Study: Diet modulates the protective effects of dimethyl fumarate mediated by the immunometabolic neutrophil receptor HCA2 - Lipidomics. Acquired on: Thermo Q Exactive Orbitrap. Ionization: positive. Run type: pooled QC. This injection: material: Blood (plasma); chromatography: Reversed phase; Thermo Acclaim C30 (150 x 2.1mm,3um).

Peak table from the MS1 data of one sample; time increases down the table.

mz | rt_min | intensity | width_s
1658.141 | 10.34 | 1.4e6 | 18
1635.143 | 10.34 | 1.3e6 | 34
629.550 | 10.40 | 1.2e7 | 15
757.622 | 10.40 | 4.4e6 | 15
833.654 | 10.40 | 3.9e6 | 15
1224.368 | 10.40 | 3.1e6 | 19
1540.129 | 10.40 | 2.9e6 | 15
1616.660 | 10.40 | 2.4e6 | 22
845.589 | 10.40 | 1.8e6 | 15
1970.942 | 10.40 | 1.6e6 | 30
792.588 | 10.46 | 1.2e7 | 15
1518.142 | 10.46 | 9.8e6 | 19
1504.168 | 10.46 | 7.3e6 | 12
843.583 | 10.46 | 7.0e6 | 15
1567.147 | 10.46 | 5.3e6 | 19
1528.164 | 10.46 | 3.4e6 | 19
1579.652 | 10.46 | 3.4e6 | 19
1566.138 | 10.46 | 3.2e6 | 22
1610.131 | 10.46 | 2.8e6 | 22
1585.133 | 10.46 | 2.5e6 | 22
2375.730 | 10.46 | 2.1e6 | 23
1586.136 | 10.52 | 6.8e6 | 15
2339.732 | 10.52 | 4.5e6 | 14
1649.153 | 10.52 | 1.8e6 | 30
822.599 | 10.59 | 1.2e7 | 22
1542.646 | 10.59 | 1.0e7 | 14
2305.747 | 10.59 | 8.0e6 | 14
1531.158 | 10.59 | 7.9e6 | 18
1910.937 | 10.59 | 6.4e6 | 14
1151.363 | 10.59 | 6.4e6 | 14
1921.929 | 10.59 | 5.8e6 | 14
1533.161 | 10.59 | 5.7e6 | 14
1162.357 | 10.59 | 4.8e6 | 14
2314.727 | 10.59 | 3.8e6 | 14
2289.719 | 10.59 | 3.0e6 | 14
798.542 | 10.59 | 2.1e6 | 14
1957.431 | 10.59 | 2.1e6 | 18
1935.441 | 10.65 | 1.1e7 | 11
1935.942 | 10.65 | 1.0e7 | 11
2329.744 | 10.65 | 9.8e6 | 15
760.699 | 10.65 | 5.9e6 | 14
2318.247 | 10.65 | 3.5e6 | 14
824.614 | 10.65 | 2.8e6 | 38
1956.927 | 10.65 | 2.8e6 | 14
1163.863 | 10.65 | 2.8e6 | 14
772.076 | 10.65 | 2.6e6 | 14
783.637 | 10.70 | 1.0e7 | 14
1961.954 | 10.70 | 7.0e6 | 11
2354.747 | 10.70 | 6.3e6 | 11
1950.457 | 10.70 | 5.0e6 | 11
1582.179 | 10.70 | 4.3e6 | 29
1480.889 | 10.70 | 4.1e6 | 14
1187.863 | 10.70 | 3.1e6 | 33
1592.157 | 10.77 | 1.2e7 | 54
2405.777 | 10.77 | 1.1e7 | 14
1606.679 | 10.77 | 8.7e6 | 20
2379.765 | 10.77 | 7.2e6 | 10
2402.757 | 10.77 | 6.7e6 | 17
2404.269 | 10.77 | 6.1e6 | 10
2010.966 | 10.77 | 5.6e6 | 20
2390.753 | 10.77 | 3.2e6 | 10
1997.461 | 10.77 | 1.9e6 | 20
706.575 | 10.77 | 1.5e6 | 17
1636.160 | 10.77 | 1.4e6 | 20
2429.270 | 10.82 | 1.0e7 | 13
2024.980 | 10.82 | 9.1e6 | 13
2427.264 | 10.82 | 7.9e6 | 13
2013.488 | 10.82 | 7.3e6 | 13
757.624 | 10.82 | 7.2e6 | 17
792.557 | 10.82 | 6.6e6 | 14
2418.784 | 10.82 | 6.2e6 | 10
1607.181 | 10.82 | 6.2e6 | 39
603.535 | 10.82 | 5.9e6 | 20
2419.282 | 10.82 | 5.5e6 | 10
2407.788 | 10.82 | 5.4e6 | 10
2432.287 | 10.82 | 5.3e6 | 16
2439.776 | 10.82 | 4.7e6 | 13
815.614 | 10.82 | 4.2e6 | 13
1612.151 | 10.82 | 4.1e6 | 14
819.583 | 10.82 | 2.5e6 | 14
2044.970 | 10.82 | 2.3e6 | 13
2414.765 | 10.82 | 2.1e6 | 13
405.043 | 10.82 | 2.0e6 | 13
2451.768 | 10.87 | 9.0e6 | 13
2440.273 | 10.87 | 6.4e6 | 13
1226.886 | 10.87 | 6.4e6 | 13
2046.973 | 10.87 | 5.1e6 | 16
1619.689 | 10.87 | 4.5e6 | 16
2050.485 | 10.87 | 2.7e6 | 13
1581.200 | 10.87 | 2.5e6 | 16
2401.757 | 10.87 | 2.5e6 | 16
821.589 | 10.87 | 2.0e6 | 13
820.619 | 10.93 | 1.2e7 | 16
1631.181 | 10.93 | 9.6e6 | 13
1237.879 | 10.93 | 9.5e6 | 13
2022.967 | 10.93 | 7.1e6 | 13
2022.463 | 10.93 | 6.6e6 | 13
2035.470 | 10.93 | 5.5e6 | 13
822.088 | 10.93 | 3.5e6 | 13
2456.777 | 10.93 | 2.2e6 | 13
